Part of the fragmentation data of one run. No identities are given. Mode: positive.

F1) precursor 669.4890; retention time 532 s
669.4915 100
667.4996 4
667.5625 4
667.3546 3
666.5577 3
87.0456 3
496.3195 3
137.1046 3
654.4390 3
167.0576 3

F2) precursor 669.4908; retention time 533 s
669.4880 100
666.4865 4
667.4968 3
284.8216 2
394.3368 2
368.3104 2
214.1566 2
254.1095 2
666.5379 2
180.1317 2

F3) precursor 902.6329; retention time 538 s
902.6203 100
900.6707 24
900.1099 11
195.1452 10
111.0803 9
262.2021 8
533.8141 8
166.1298 8
124.9390 8
731.3357 8

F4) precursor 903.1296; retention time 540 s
903.1264 100
900.6410 12
233.1720 9
451.2365 9
610.0657 8
592.9143 8
901.3546 8
537.3351 8
267.1799 7
664.4476 6

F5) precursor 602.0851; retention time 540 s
411.3631 100
412.3604 26
317.1762 18
409.2630 12
438.2888 9
554.3702 8
413.3740 8
600.0590 7
333.2126 7
195.1471 6

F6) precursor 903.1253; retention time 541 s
903.1304 100
901.6138 14
866.1111 9
900.6131 8
163.1121 8
117.0967 7
152.0963 7
835.8231 7
163.1471 6
360.2455 6

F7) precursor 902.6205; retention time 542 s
902.6262 100
900.6512 14
898.6553 10
206.1386 8
844.9416 8
900.1448 8
899.5872 7
101.1034 7
899.7088 7
621.4418 7

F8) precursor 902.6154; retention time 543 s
902.6198 100
335.2177 8
117.0917 7
190.9028 7
355.9880 7
751.4803 6
898.8333 5
506.3320 5
523.3940 5
540.4194 5

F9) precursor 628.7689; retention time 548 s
190.9040 100
625.4591 72
81.0309 71
117.0906 44
371.2406 42
273.1946 41
625.5126 33
203.1669 30
240.8347 30
626.4828 29

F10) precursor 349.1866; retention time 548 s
349.1830 100
347.1970 10
221.1162 5
233.1550 5
263.1267 4
191.1453 4
217.0224 4

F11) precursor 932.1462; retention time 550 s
932.1467 100
930.6311 31
929.6705 17
878.2675 16
913.7100 11
594.9519 11
178.9868 10
563.3620 10
100.0839 9
503.3226 9

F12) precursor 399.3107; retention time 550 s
399.3091 100
397.4190 11
397.2892 6
397.3394 5
216.0248 4
170.0595 4
185.0473 4
87.0432 4
124.0451 3
299.1554 3

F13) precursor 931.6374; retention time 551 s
931.6442 100
764.0321 14
447.2853 12
302.7061 12
800.5835 12
886.5782 12
291.2291 11
262.1889 11
789.3624 11
929.6177 11

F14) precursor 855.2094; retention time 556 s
855.2170 100
355.0760 32
371.0970 21
485.3426 19
853.6466 19
852.6302 19
299.0610 16
850.5504 14
447.1264 14
225.0385 13

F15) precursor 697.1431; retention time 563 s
697.1379 100
108.0839 27
117.0918 21
190.8987 21
192.8996 19
695.5403 18
694.4950 17
645.9418 16
283.2682 16
358.8258 15

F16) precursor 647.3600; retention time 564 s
647.3640 100
645.5124 72
644.9984 68
215.1459 56
644.4753 53
82.9453 43
173.0689 42
378.3337 37
483.0118 31
80.9556 29

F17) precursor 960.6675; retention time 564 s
960.6602 100
956.6987 13
901.2861 11
958.6755 11
895.6022 10
208.9183 10
958.2100 10
195.1427 9
792.5143 9
402.1930 9

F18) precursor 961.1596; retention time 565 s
961.1599 100
795.5305 15
923.4776 13
764.9238 12
878.4947 12
641.9580 11
173.0642 10
341.2545 9
531.1643 9
175.0975 9

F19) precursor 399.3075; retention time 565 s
399.3085 100
397.2969 10
367.9957 7
377.9991 7
357.9972 5
190.9024 4
177.9806 3
397.3675 3
251.2104 2
268.1156 2

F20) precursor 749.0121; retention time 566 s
749.0214 100
745.8403 51
746.1805 45
746.4980 38
283.2637 36
745.4977 28
746.8516 22
124.0875 20
656.4167 19
728.1055 17

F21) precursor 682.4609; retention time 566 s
682.4639 100
679.4656 21
625.3721 20
679.5293 18
679.4323 18
233.1734 14
272.1708 13
545.0087 13
117.0851 13
513.2554 12

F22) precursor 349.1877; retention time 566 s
349.1835 100
347.1681 11
211.1112 4
237.1159 4
258.1511 4
290.1745 4
287.2301 3
213.1068 3

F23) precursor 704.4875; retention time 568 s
704.4948 100
700.5160 20
702.5214 19
701.5808 17
702.0191 16
331.2253 15
283.2562 15
221.1389 14
537.2649 13
388.2276 12

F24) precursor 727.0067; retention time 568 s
727.0009 100
283.2658 33
724.5262 21
685.4634 17
90.0693 17
108.0818 14
184.8901 14
282.7256 14
341.1045 14
723.4834 14

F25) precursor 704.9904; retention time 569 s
704.9813 100
186.1266 37
703.4902 32
702.5128 22
682.1306 21
528.0165 18
358.8185 16
702.0190 16
123.0417 15
283.2605 15

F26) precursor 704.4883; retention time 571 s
704.4866 100
701.4161 16
679.4622 12
338.2336 10
133.0858 10
190.8951 10
584.3844 10
137.1032 9
281.8507 9
365.1902 9

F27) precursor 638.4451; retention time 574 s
638.4409 100
636.4615 33
635.4229 24
407.0469 17
635.9631 17
108.0807 16
635.5031 16
289.0343 15
123.0778 14
155.1885 14

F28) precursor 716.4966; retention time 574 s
716.4930 100
713.9763 30
506.0869 29
453.2213 27
679.1374 26
713.5630 26
287.0328 24
714.5595 22
130.0940 20
714.8904 20

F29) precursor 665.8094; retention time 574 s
663.4645 100
662.4413 53
612.1669 45
197.1118 39
244.1657 39
272.1817 39
551.3316 39
219.0596 38
352.2402 36
166.1300 35

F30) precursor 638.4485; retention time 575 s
638.4459 100
248.1728 8
428.2892 7
635.4031 7
283.2587 7
472.9350 7
153.1624 6
488.5479 6
301.2839 6
396.3543 6

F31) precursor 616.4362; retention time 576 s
540.0049 100
245.9397 97
477.9943 79
247.9339 77
475.9893 76
393.9713 71
331.9568 71
267.9376 65
616.4416 62
289.9444 58

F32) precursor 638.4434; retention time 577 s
638.4461 100
636.4775 15
635.4291 14
283.2617 12
166.1284 8
498.3113 8
367.1776 7
190.9014 6
87.0465 6
139.0787 6

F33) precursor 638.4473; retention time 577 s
638.4460 100
569.3817 7
635.3085 6
621.5999 6
636.5115 6
207.1186 6
394.9618 5
528.2286 5
563.8607 5
265.1288 5

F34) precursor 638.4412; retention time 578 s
638.4445 100
635.9709 10
471.2220 8
619.6398 8
636.4362 8
307.0350 7
512.9750 7
635.5035 7
635.4075 7
635.2978 7

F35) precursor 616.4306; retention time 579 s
616.4333 100
540.0001 39
413.9787 27
246.9213 27
558.0052 25
245.9376 24
393.9720 23
265.9500 23
267.9413 23
290.9289 21

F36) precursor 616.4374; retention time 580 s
540.0076 100
616.4355 99
245.9366 80
558.0220 49
289.9467 45
247.9327 42
455.9874 42
477.9880 36
274.9298 34
475.9964 31

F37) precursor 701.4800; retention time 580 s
701.4881 100
108.0855 25
535.4275 25
699.5483 23
551.2614 22
650.5623 22
195.1457 20
262.1962 20
311.0836 20
469.3082 20

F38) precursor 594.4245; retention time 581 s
594.4167 100
283.2555 15
591.5928 14
251.1138 12
592.4295 11
592.5171 11
137.0990 10
148.9816 10
453.3239 9
575.4347 9

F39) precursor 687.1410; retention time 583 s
687.1373 100
685.4484 36
683.4820 17
565.4038 16
685.5710 12
683.5463 12
265.1132 11
684.9612 11
219.1466 10
411.3142 10

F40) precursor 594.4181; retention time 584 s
594.4186 100
591.3939 21
491.1971 12
126.0660 12
146.9840 12
275.1512 11
282.2827 11
255.9361 11
135.0037 10
203.0698 10

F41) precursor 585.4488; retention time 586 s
585.4532 100
137.0577 12
132.9917 8
206.8992 7
558.0318 7
80.9505 7
146.9064 7
267.1195 6
309.1486 6
173.0779 6

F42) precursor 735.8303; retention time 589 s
735.8383 100
733.5183 23
733.2006 14
328.9800 11
733.9838 11
494.9129 10
518.9096 10
665.4680 9
347.1957 9
108.0861 8

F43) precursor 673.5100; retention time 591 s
673.5043 100
176.8037 17
215.8208 14
99.0820 13
81.0286 11
423.2333 11
670.1957 10
291.2139 9
410.7654 9
171.0247 8

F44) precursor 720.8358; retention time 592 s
717.5088 100
718.4818 58
271.1183 52
376.2096 52
719.0194 51
719.2445 46
117.0914 45
325.2203 45
429.7788 45
718.5372 45

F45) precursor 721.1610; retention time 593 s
721.1540 100
718.9957 25
505.3297 16
718.4916 16
699.6846 13
137.1045 12
719.1731 12
371.2644 12
338.7094 11
550.1787 11

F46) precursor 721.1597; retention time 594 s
721.1656 100
455.3286 11
718.5143 10
483.3952 9
288.0786 9
269.8516 8
230.1510 8
677.4567 8
693.4761 8
712.6390 7

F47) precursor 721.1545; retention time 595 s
721.1572 100
99.0802 10
282.1975 9
719.0118 8
157.1030 7
718.4993 6
362.0216 6
718.7813 6
410.2741 6
137.1122 5

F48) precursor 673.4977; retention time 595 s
673.5051 100
670.7089 17
671.5308 14
670.1163 12
671.0139 11
87.0440 10
610.0165 10
671.3157 10
224.1704 10
670.4382 10

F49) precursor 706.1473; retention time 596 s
706.1496 100
312.2079 11
190.9029 10
227.8108 10
345.2455 9
355.1477 9
703.4107 9
219.1662 8
447.3022 8
703.5031 8

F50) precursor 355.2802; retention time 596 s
355.2823 100
353.3523 14
332.8865 6
137.0593 5
353.2189 4
252.1234 4
184.8938 3
157.0257 3
205.0028 3
95.0843 3

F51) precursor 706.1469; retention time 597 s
706.1484 100
704.1530 11
331.7297 8
193.1170 7
211.2039 7
703.4792 7
244.1628 7
299.1505 7
299.9033 7
648.0864 7

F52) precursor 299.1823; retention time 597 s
299.1836 100
297.2428 14
182.8755 10
297.3024 10
279.1187 8
84.0799 8
133.0794 7
296.9280 7
228.9563 7
119.0815 6

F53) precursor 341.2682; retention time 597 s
341.2661 100
123.0434 9
339.1128 8
144.9787 7
209.0638 7
158.0170 6
115.9732 6
175.9979 6
339.0515 6
167.1434 6

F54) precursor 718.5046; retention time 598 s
718.5012 100
716.5114 86
261.1349 67
716.6313 53
655.6277 51
600.8765 46
609.3829 46
663.4594 45
377.2500 42
524.3656 37

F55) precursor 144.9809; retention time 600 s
121.9663 100
131.9620 10

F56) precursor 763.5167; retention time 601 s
101.0720 100
706.1509 25
460.3153 13
593.3443 12
703.0042 11
455.8253 10
512.3474 10
696.5871 10
233.1658 10
206.1425 9

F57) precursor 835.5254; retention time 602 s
173.0779 100
833.2307 15
832.9050 11
797.3164 9
833.9009 9
833.5626 7
174.0917 7
173.1034 6
265.1951 6
379.7603 5

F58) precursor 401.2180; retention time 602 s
399.3068 100
352.6735 16
399.1986 4

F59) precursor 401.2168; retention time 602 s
399.3091 100
352.6819 19
377.9980 13
367.9992 10
357.9965 9
353.6785 7
133.9745 7
117.9593 7
399.2591 6
80.9478 6

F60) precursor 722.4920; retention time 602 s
685.4350 100
686.4382 38
663.4545 20
495.2656 14
720.8355 9
551.3264 8
607.3932 8
719.0073 8
664.4618 7
439.2015 7

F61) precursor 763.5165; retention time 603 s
101.0706 100
98.0724 14
706.4741 8
251.1203 8
579.3646 8
289.1613 7
319.1312 7
354.1926 7
424.0303 7
563.3682 7

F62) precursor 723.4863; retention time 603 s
685.4376 100
686.4390 29
663.4532 13
721.1561 11
551.3346 8
495.2636 6
720.8187 6
664.4582 6
687.4466 5
607.3860 5

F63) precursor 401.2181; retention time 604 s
399.3057 100
278.0827 13
353.6731 10
352.6798 8
353.1770 8
133.9697 6
131.0009 4
161.9758 4
354.1755 4
389.7100 4

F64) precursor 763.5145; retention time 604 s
101.0713 100
760.5173 11
706.4781 10
656.4679 8
117.0876 8
551.3338 7
761.5341 7
706.1497 7
97.0771 7
533.7050 6

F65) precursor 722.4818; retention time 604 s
685.4340 100
686.4406 31
663.4576 12
495.2674 11
607.3895 10
664.4529 9
439.1970 7
720.8207 7
551.3396 6
552.3419 4

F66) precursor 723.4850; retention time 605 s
685.4368 100
686.4429 26
663.4630 10
687.4418 7
607.3875 6
439.2045 6
496.2674 6
551.3281 6
495.2588 5
721.1555 4

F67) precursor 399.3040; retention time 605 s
399.3090 100
352.6775 13
397.3235 8
397.2963 8
133.9754 5
278.0745 4
115.9658 4
131.0831 3
118.9651 3
380.2984 3

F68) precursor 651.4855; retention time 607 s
651.4916 100
649.5658 12
648.4525 10
649.3791 10
217.1080 9
649.9740 8
253.0305 8
647.5413 8
649.4448 8
333.1677 7

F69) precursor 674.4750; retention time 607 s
674.4807 100
339.1963 21
362.9632 20
672.3401 19
422.0775 18
532.8300 18
672.9303 18
265.1442 17
142.1694 17
458.3096 17

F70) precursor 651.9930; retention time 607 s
651.9881 100
650.4490 16
311.3026 13
126.9758 12
455.2374 11
649.4521 11
650.0414 10
485.0726 10
517.5152 10
590.6599 10

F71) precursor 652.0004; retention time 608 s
649.5723 100
650.4877 53
649.1161 49
649.4509 49
649.5027 41
646.9636 40
622.5226 38
217.1019 34
316.9835 34
545.3765 33

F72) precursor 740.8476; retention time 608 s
740.8398 100
217.1034 44
582.6053 27
115.9630 26
653.2950 26
570.9352 24
311.8754 23
349.2559 23
334.0142 20
485.3451 20

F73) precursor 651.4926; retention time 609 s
651.4955 100
649.4453 20
647.4373 11
408.2709 8
471.3138 7
173.0757 7
109.0984 7
139.1203 7
211.0986 7
93.0681 7

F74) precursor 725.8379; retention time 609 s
685.4370 100
725.8286 31
685.4833 18
686.4398 17
724.2804 16
228.1949 12
687.4460 12
706.1724 9
706.5000 9
573.1404 8

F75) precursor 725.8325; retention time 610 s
685.4370 100
725.8297 49
686.4332 32
723.7083 14
723.5020 11
117.0922 10
664.4614 9
723.3070 8
551.3308 7
166.1278 7

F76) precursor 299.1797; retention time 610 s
182.1727 100
159.0323 79
149.0211 76
132.9849 67
202.1256 67
253.1786 61
251.9732 58
139.0772 55
178.1219 52

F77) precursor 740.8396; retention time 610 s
738.5192 100
737.5054 68
707.8072 46
491.1145 45
646.0198 43
403.0236 42
228.8177 38
612.0310 38
390.9961 36
507.0345 36

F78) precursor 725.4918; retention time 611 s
685.4377 100
725.4899 94
686.4427 55
663.4639 22
687.4286 19
159.1401 15
369.1953 13
247.8347 13
685.5386 11
495.2954 10

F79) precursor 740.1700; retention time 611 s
740.1785 100
389.2782 22
738.6119 22
431.2418 18
677.4717 18
235.1531 17
387.2794 17
391.1679 17
157.1112 15
279.1098 14

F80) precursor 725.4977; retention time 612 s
725.4927 100
685.4391 87
686.4534 42
687.4365 18
663.4813 13
723.6995 13
723.5929 12
551.3435 11
662.5814 11
322.2251 10

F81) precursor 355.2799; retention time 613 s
355.2836 100
353.2715 7
115.9585 5
274.1960 5
281.1614 4
353.1675 4
217.1483 4
237.0848 4
154.9854 3
295.0447 3

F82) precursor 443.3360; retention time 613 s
443.3350 100
441.3207 11
395.1886 5
181.0853 5
441.3596 5
90.9761 4
135.0072 3
258.9896 3
353.1738 3
311.1308 3

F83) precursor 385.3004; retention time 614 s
383.2747 100
321.1384 86
217.1020 77
122.0323 71
238.9114 69
338.2893 69
173.0816 66
265.1190 63
315.1251 63
251.0049 60

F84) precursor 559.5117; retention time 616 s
559.5186 100
217.1015 12
556.4877 7
420.3276 6
90.9634 6
493.3298 6
150.9353 6
251.0635 6
282.2952 5
484.2973 5

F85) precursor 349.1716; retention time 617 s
347.1818 100
325.8922 53
347.2326 47
256.9135 45
196.9330 42
325.0884 42
237.1090 39
293.1945 39
217.1153 38
132.9833 35

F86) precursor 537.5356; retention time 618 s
282.2819 100
537.5386 94
283.2791 43
535.3179 31
299.3058 20
281.2899 14
341.1007 11
489.7955 10
367.8464 10
284.2831 9

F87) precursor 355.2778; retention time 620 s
355.2831 100
115.9622 6
331.1649 6
353.3082 6
224.1037 5
109.0267 5
353.3561 5
312.9243 5
251.1630 4
294.1430 4

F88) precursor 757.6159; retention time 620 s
757.6149 100
755.4839 14
292.8918 13
115.0759 12
754.0012 12
678.6962 11
376.2407 11
754.1826 11
153.0870 10
755.1891 10

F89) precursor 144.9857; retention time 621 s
121.9651 100
131.9627 23
133.9615 5

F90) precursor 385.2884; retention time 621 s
385.2924 100
123.0481 7
327.1387 6
332.1329 6
179.0727 5
251.0152 5
317.1281 5
338.3397 5
273.0967 5
230.8580 4

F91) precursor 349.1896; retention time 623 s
349.1851 100
218.9140 5
180.9771 5
347.1748 4
283.0078 4
244.9900 4
124.0495 4
280.9597 4
333.2220 4
211.0953 3

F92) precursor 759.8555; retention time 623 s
757.6146 100
759.8544 44
758.1373 15
157.1034 9
323.1693 9
159.1299 9
283.1130 8
712.0958 8
438.2914 7
125.0971 7

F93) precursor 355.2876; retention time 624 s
353.3472 100
353.1818 57
174.0840 56
353.2189 44
153.0078 41
185.0381 37
299.1772 37
133.9732 35
193.0845 33
284.9152 33

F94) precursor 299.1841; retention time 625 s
299.1828 100
232.1344 8
279.0176 7
148.9653 6
90.9732 6
220.1329 5
293.9840 5
297.2322 5
123.1180 5
279.1511 5

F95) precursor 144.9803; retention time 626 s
121.9654 100
144.9805 27
131.9639 13

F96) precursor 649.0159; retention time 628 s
303.9611 100
613.0382 86
302.1162 79
605.1104 79
646.5338 74
641.5068 71
605.3909 69
113.1350 62
293.1311 62
371.2506 62

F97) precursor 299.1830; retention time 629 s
299.1825 100
297.1743 12
183.0906 9
191.9686 8
161.0341 6
135.0054 5
145.1007 5
283.1816 5
185.0122 5
194.1500 4

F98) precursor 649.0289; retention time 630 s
620.8521 100
479.0034 87
647.3279 82
621.9980 76
341.2868 71
236.2443 66
312.2672 66
454.8873 66
175.0334 61
375.2092 61

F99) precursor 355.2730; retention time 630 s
325.1395 100
245.9871 53
353.1351 51
353.3571 45
286.9848 44
132.9872 40
353.2635 40
148.9499 38
197.0768 36
185.8837 31
